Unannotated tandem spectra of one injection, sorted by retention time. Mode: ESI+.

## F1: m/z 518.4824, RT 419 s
strong (>30%): 144.075 312.225 319.005 333.681 401.230 441.651 442.290 444.232 445.228 446.215 478.265 482.306 486.319 516.355

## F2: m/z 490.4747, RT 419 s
strong (>30%): 107.044 145.066 214.917 219.003 237.073 243.936 275.162 288.923 299.138 401.178 405.214 423.177 454.306 472.429

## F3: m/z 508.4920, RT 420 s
strong (>30%): 505.254 506.258
medium (5-30%): 71.934 149.132 151.077 164.104 165.102 167.061 210.068 323.195 334.685 341.192 434.235 506.315

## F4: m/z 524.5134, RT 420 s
strong (>30%): 522.240 522.294
medium (5-30%): 159.082 360.290 414.294 442.292 443.301 450.272 451.280 452.275 457.148 478.263 486.318 521.249

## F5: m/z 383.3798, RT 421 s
strong (>30%): 323.198
medium (5-30%): 324.201 341.206
weak (<5%): 342.211

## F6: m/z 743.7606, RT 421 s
strong (>30%): 323.194 383.219 384.224
medium (5-30%): 263.117 324.199 325.206 341.210 362.927 383.911 389.283
weak (<5%): 126.936 373.884 422.359 741.439

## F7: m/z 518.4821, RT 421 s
strong (>30%): 442.297 450.274 479.343 486.316
medium (5-30%): 104.987 164.106 167.090 277.053 315.171 383.210 405.189 448.131 477.187 481.131

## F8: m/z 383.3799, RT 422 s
strong (>30%): 323.198
medium (5-30%): 324.201 341.208
weak (<5%): 227.125 325.206 342.215

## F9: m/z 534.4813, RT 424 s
strong (>30%): 135.051 174.104 191.103 219.138 315.156 333.208 377.172 377.230 392.233 398.894 472.864 475.308 518.433 532.444

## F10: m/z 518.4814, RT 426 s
strong (>30%): 192.101 414.299 450.268 486.320
medium (5-30%): 151.109 221.075 233.031 321.241 332.268 397.293 405.245 438.083 442.739 483.307

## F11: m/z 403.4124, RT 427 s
strong (>30%): 104.987 234.090 362.160 401.213 401.261
medium (5-30%): 110.029 149.130 200.041 237.117 337.999 346.221 363.719 369.159 378.020

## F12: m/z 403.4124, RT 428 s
strong (>30%): 131.072 159.079 246.102 291.164 379.830 382.187 401.209 401.260
medium (5-30%): 223.104 282.185 321.224 321.256 323.192 356.215

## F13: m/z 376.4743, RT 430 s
strong (>30%): 107.009 155.078 243.940 257.101 262.225 272.128 290.224 304.778 311.284 333.235 338.234 340.679 373.243 374.218

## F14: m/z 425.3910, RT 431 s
strong (>30%): 213.003 213.157 220.937 229.082 266.050 294.880 303.671 324.198 327.272 331.143 365.193 366.199 383.224 402.113

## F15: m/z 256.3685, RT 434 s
strong (>30%): 144.063 162.979 163.152 169.149 188.008 198.152 201.095 204.149 205.037 218.197 221.001 231.119 238.150 254.183

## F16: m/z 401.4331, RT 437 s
strong (>30%): 78.077 152.084 157.007 167.077 175.027 179.968 186.106 234.089 288.923 291.757 309.909 312.281 368.704 399.204

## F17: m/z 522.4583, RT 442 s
strong (>30%): 169.122 184.978 355.245 379.164 413.214 443.253 461.043 468.288 483.349 489.396 501.251 519.317 520.164 520.250

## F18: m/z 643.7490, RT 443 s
strong (>30%): 90.029 229.162 231.124 277.140 325.282 371.156 392.295 392.326 441.152 550.776 553.853 575.442 575.752 604.330

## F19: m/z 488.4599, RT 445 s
strong (>30%): 118.120 135.042 201.095 225.000 228.073 230.081 245.009 341.193 370.286 392.316 419.265 441.236 453.260 486.280

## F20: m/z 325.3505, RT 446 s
strong (>30%): 95.086 109.100 139.110 140.041 147.112 168.011 184.102 185.034 186.994 208.050 214.171 245.804 286.311 310.177

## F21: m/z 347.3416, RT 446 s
strong (>30%): 96.082 149.090 193.050 221.115 248.108 341.171
medium (5-30%): 92.055 117.073 143.080 151.143 168.096 310.170 316.217 345.241

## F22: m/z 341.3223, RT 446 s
strong (>30%): 96.993 101.018 143.083 147.010 147.117 163.105 165.023 193.051 202.050 231.106 267.088 267.935 297.257 339.261

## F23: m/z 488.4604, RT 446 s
strong (>30%): 133.058 174.090 192.102 233.061 241.079 342.188 343.212 367.218 392.316 399.250 441.230 442.228 453.250 454.256

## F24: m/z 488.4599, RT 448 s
strong (>30%): 151.006 177.096 177.125 226.953 229.089 256.089 262.178 341.242 348.206 367.143 392.321 427.225 443.219 486.280

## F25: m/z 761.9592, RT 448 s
strong (>30%): 262.176 392.311
medium (5-30%): 250.178 263.178 323.183 341.169 374.296 389.263 391.216 393.312 394.306 395.145 408.194 705.326

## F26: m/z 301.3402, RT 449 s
strong (>30%): 93.079 105.069 109.112 133.099 135.119 147.115 161.133 167.117 175.147 201.166 207.134 239.180 243.211 285.221

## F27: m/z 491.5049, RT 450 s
strong (>30%): 149.073 215.122 227.090 251.070 280.111 297.120 317.175 374.301 392.316 393.340 395.205 488.238 489.258 489.314

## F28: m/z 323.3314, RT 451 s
strong (>30%): 93.064 134.130 160.126 161.132 177.123 201.764 209.108 245.122 261.164 275.198 297.227 317.170 321.264 321.725

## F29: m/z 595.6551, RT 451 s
strong (>30%): 317.178 335.188
medium (5-30%): 318.182 336.194
weak (<5%): 124.993 195.127 301.200 316.933 317.081 317.313 319.184 320.193 355.230 485.075

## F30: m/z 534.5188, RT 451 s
strong (>30%): 164.104 192.098 192.125 462.267 532.281
medium (5-30%): 138.086 149.081 162.086 178.051 197.088 210.111 437.245 437.295 495.203

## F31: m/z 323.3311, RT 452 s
strong (>30%): 149.095 169.081 175.145 214.110 219.179 224.174 237.076 243.899 258.154 286.314 303.247 308.257 317.177 321.253

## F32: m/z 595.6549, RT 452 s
strong (>30%): 317.177 335.186
medium (5-30%): 243.154 291.169 318.183 336.190
weak (<5%): 253.181 299.137 301.261 316.784 323.194 337.195 401.233 504.251

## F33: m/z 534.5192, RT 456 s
strong (>30%): 532.279
medium (5-30%): 150.088 164.070 164.107 174.085 192.099 236.137 397.197 426.313 450.251 462.293 463.859 525.054 532.386

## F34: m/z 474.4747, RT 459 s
strong (>30%): 438.295 472.249

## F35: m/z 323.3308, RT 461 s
strong (>30%): 121.102 133.061 135.117 172.112 177.168 209.148 285.217 286.233 289.139 301.932 305.257 307.248 321.149 321.247

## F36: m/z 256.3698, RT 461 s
strong (>30%): 102.089 116.113 134.165 138.983 146.062 157.089 202.984 213.231 217.075 223.136 223.948 224.091 233.119 249.301

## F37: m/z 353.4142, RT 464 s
strong (>30%): 96.088 131.067 142.158 143.162 152.016 210.184 245.216 304.211 339.346 339.683
medium (5-30%): 118.939 256.921 287.730 321.333

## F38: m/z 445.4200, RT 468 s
strong (>30%): 182.116 223.134 305.741 323.191 356.971 361.126 363.171 367.238 378.319 383.209 392.140 419.189 439.744 443.330

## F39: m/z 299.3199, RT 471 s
strong (>30%): 144.101 172.137 173.003 173.086 177.089 213.162 238.225 239.244 246.126 255.234 256.237 257.247 279.237 297.210

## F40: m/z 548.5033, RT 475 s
strong (>30%): 91.053 109.012 164.068 228.071 259.172 368.208 383.089 455.007 476.082 488.342 516.252 545.325 545.395 546.404

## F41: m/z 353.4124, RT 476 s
strong (>30%): 351.230
medium (5-30%): 177.124 180.114 221.113 288.925 331.316 333.236 338.340
weak (<5%): 210.192 216.927 269.100 294.709 299.242 315.299

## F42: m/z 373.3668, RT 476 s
strong (>30%): 91.050 133.059 167.214 185.000 242.150 294.190 313.215 315.232 344.181 350.259 350.768 353.206 371.185 371.221

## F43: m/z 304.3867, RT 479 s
strong (>30%): 136.125 193.076 202.107 223.940 230.868 259.238 260.247 263.150 266.138 268.164 275.103 276.131 281.223 302.244

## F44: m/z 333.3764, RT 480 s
strong (>30%): 109.102 140.152 160.026 165.164 180.107 220.925 222.050 222.237 232.012 239.236 313.269 318.072 331.156 331.220

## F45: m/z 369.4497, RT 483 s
strong (>30%): 66.027 209.123 219.107 269.205 278.689 282.175 287.228 317.189 327.217 340.047 347.051 367.195 367.238 367.289

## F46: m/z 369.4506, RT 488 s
strong (>30%): 327.228
medium (5-30%): 133.100 156.897 207.128 255.053 306.130 310.291 322.894 325.668 328.230 345.236 346.243 367.234
weak (<5%): 367.307

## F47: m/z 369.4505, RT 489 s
strong (>30%): 327.228
medium (5-30%): 328.230 345.235 346.239
weak (<5%): 149.003 215.791 227.182 281.116 310.056 321.070 328.724 343.693 354.924 367.171

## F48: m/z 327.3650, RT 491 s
strong (>30%): 325.210 325.270
medium (5-30%): 105.073 175.072 184.106 213.128 235.145 239.088 266.151 279.258 281.136 283.195 286.308 311.235

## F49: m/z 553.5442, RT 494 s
strong (>30%): 109.098 202.053 220.942 226.949 262.895 287.301 288.918 319.126 439.742 455.351 482.227 496.289 541.362 550.260

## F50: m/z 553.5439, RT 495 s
strong (>30%): 158.028 172.047 187.033 223.092 255.117 273.120 303.272 321.141 472.896 482.212 509.983 550.272 550.835 551.325

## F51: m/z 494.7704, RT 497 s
strong (>30%): 139.082 153.092 155.034 158.970 168.110 226.952 237.120 255.126 280.196 288.922 424.915 439.705 461.811 485.191

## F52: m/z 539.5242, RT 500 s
strong (>30%): 217.041 228.144 317.154 330.238 336.926 388.833 390.204 404.158 485.718 502.319 522.667 523.425 536.328 536.361

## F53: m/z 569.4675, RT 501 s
strong (>30%): 129.109 226.950 245.116 251.992 283.148 294.937 361.174 362.921 403.214 430.906 435.165 538.344 551.354 567.287

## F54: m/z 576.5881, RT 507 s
strong (>30%): 226.951 255.122 352.174
medium (5-30%): 133.080 158.956 176.070 205.209 236.147 289.181 353.183 372.913 418.721 462.669 464.194

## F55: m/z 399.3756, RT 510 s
strong (>30%): 95.037 145.933 197.140 243.077 299.232 308.248 316.909 317.230 325.238 337.228 365.153 383.360 391.924 397.233

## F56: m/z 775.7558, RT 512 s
strong (>30%): 399.209
medium (5-30%): 400.212 401.208
weak (<5%): 100.075 198.963 300.145 319.138 394.212 399.134 410.174 505.210 573.320 605.412 727.394

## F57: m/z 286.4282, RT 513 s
strong (>30%): 284.293
medium (5-30%): 59.028 122.944 158.961 191.923 203.034 206.948 208.089 220.932 221.002 230.011 230.132 264.181 282.025

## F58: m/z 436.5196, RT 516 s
strong (>30%): 270.240 271.244 288.923 339.288
medium (5-30%): 226.215 237.080 243.245 249.149 286.096 298.936 367.281 399.197 401.036 434.285

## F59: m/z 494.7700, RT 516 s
strong (>30%): 158.961 163.018 173.124 226.946 232.061 242.293 261.143 271.308 319.233 345.985 428.084 435.240 492.344 493.223

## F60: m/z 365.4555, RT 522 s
strong (>30%): 147.115 158.962 226.945 303.254 321.209 334.157 363.216
medium (5-30%): 191.032 239.023 266.037 273.133 286.159 303.722 362.809

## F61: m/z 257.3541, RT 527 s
strong (>30%): 103.074 109.098 111.079 111.115 121.102 137.137 139.109 145.123 152.052 167.141 173.145 175.166 227.023 230.146

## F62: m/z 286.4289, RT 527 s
strong (>30%): 284.296
medium (5-30%): 142.071 173.005 175.957 187.139 211.061 217.134 219.135 226.274 249.239 255.103 260.949

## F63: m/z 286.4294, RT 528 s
strong (>30%): 121.106 127.144 131.962 167.146 177.049 197.024 206.049 210.116 220.934 227.776 235.025 236.164 268.310 284.292

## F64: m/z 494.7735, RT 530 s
strong (>30%): 210.090 213.868 226.952 242.284 250.084 288.920 337.142 347.758 381.266 392.313 413.206
medium (5-30%): 109.099 157.136 491.394

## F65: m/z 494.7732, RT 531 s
strong (>30%): 131.079 135.981 226.130 226.946 242.284 288.930 346.316 437.242 455.321 487.221 492.556 493.266

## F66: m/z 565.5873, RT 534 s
strong (>30%): 226.949 362.923 395.204 430.914 437.260 437.291 522.363 563.409
medium (5-30%): 135.079 159.115 173.010 458.080 466.532 533.236

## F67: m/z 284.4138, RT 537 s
strong (>30%): 111.112 128.104 128.120 153.136 167.163 170.873 177.160 184.031 209.181 213.225 253.256 266.094 270.189 282.239

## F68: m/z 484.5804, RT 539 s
strong (>30%): 234.145 441.130 442.137 443.116 482.305 482.331 482.799
medium (5-30%): 128.145 172.114 235.146 260.075 400.237 439.336 441.253

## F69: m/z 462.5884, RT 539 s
strong (>30%): 444.383 445.383
medium (5-30%): 109.060 139.112 207.176 214.249 277.258 288.267 289.250 327.220 328.221 353.301 442.822 446.385

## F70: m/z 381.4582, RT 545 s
strong (>30%): 109.101 127.108 145.936 208.095 274.214 323.686 333.712 333.864 337.916 353.831 355.829 373.189 378.366 379.258

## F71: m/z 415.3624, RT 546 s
strong (>30%): 116.052 172.113 413.303
medium (5-30%): 117.058 139.140 169.096 171.076 173.122 256.978 295.182 300.140 307.949 369.303 373.180

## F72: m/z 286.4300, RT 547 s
strong (>30%): 284.294
medium (5-30%): 121.093 126.134 147.997 166.195 180.061 220.936 238.792 248.874 255.163 272.176
weak (<5%): 206.915 251.121 257.214

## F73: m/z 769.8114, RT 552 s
strong (>30%): 226.944
medium (5-30%): 119.084 158.962 183.096 233.076 243.939 251.183 315.135 336.868 409.176 461.305 699.881 721.508 767.936

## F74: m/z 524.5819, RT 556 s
strong (>30%): 522.596
medium (5-30%): 211.066 241.088 243.147 273.099 275.050 306.903 320.859 395.210 415.188 447.297 480.310 521.362 522.819

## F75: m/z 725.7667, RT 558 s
strong (>30%): 173.055 226.960 228.142 255.037 271.117 311.196 318.188 366.899 393.306 543.267 555.299 557.265 573.365 665.448

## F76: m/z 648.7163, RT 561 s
strong (>30%): 158.962 159.098 195.121 200.165 225.143 251.199 346.319 349.113 362.931 392.256 475.299 521.308 559.111 635.360

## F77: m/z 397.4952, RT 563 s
strong (>30%): 168.842 179.106 194.987 195.071 197.133 247.150 267.215 282.956 327.216 336.893 360.424 365.306 395.331

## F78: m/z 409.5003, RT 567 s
strong (>30%): 128.118 131.088 141.150 195.124 228.903 230.103 273.218 358.188 364.820 371.164 371.213 394.340 406.344 407.183

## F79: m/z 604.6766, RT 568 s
strong (>30%): 158.960 232.895 241.172 266.163 301.206 350.867 353.089 354.228 355.216 430.904 451.672 453.776 573.864 601.395

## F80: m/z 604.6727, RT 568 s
strong (>30%): 158.965 163.065 184.891 226.955 258.137 262.191 278.001 285.156 347.179 388.129 442.868 505.426 570.354 602.480

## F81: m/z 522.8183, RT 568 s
strong (>30%): 119.084 156.130 221.042 226.947 249.958 298.807 336.237 388.856 429.301 452.809 488.292 490.321 505.283 520.565

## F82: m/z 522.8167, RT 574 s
strong (>30%): 184.890 203.180 205.159 270.313 273.172 275.928 281.770 297.203 317.897 381.172 418.239 478.842 483.281 520.582

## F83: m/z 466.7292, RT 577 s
strong (>30%): 423.324 464.371
medium (5-30%): 172.896 242.211 270.241 280.099 291.832 298.269 344.704 406.188 424.320 441.329 441.392 450.307

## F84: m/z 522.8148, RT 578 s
strong (>30%): 124.074 166.080 177.123 184.890 240.147 241.930 251.162 270.321 388.294 388.862 395.226 401.222 520.161 521.137

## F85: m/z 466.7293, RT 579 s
strong (>30%): 464.370
medium (5-30%): 99.114 218.912 242.206 242.282 270.241 278.221 288.926 298.273 384.154 423.323 424.329 425.264 441.338

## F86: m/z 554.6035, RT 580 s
strong (>30%): 144.068 158.963 207.057 214.154 226.949 228.212 276.164 428.265 551.307 552.387
medium (5-30%): 430.914 518.344 543.881 544.387

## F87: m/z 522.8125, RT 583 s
strong (>30%): 189.127 225.104 226.955 270.314 304.890 306.184 316.209 317.906 341.786 388.843 493.760 507.239 520.248 520.585

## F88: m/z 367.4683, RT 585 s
strong (>30%): 142.084 163.113 182.077 184.890 200.080 213.792 217.758 253.932 258.243 329.118 333.365 344.161 362.963 365.271

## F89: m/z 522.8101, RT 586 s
strong (>30%): 199.043 203.909 254.141 270.304 279.120 281.202 318.859 363.203 371.878 388.855 475.965 493.846 520.339 520.414

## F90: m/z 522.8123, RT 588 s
strong (>30%): 155.183 172.201 254.883 260.148 270.311 307.296 313.290 320.861 388.843 399.345 455.867 506.487 520.464 520.569

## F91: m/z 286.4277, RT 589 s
strong (>30%): 93.066 131.104 167.137 178.166 187.080 187.205 196.783 205.195 215.216 239.763 268.294 272.845 284.291 284.333

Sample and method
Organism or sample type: Cyanobacteria
Mass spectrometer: maXis
Preparation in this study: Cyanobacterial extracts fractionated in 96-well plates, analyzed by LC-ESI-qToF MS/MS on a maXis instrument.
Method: LC-ESI-qToF MS/MS, maXis
Study: Cyanobacteria
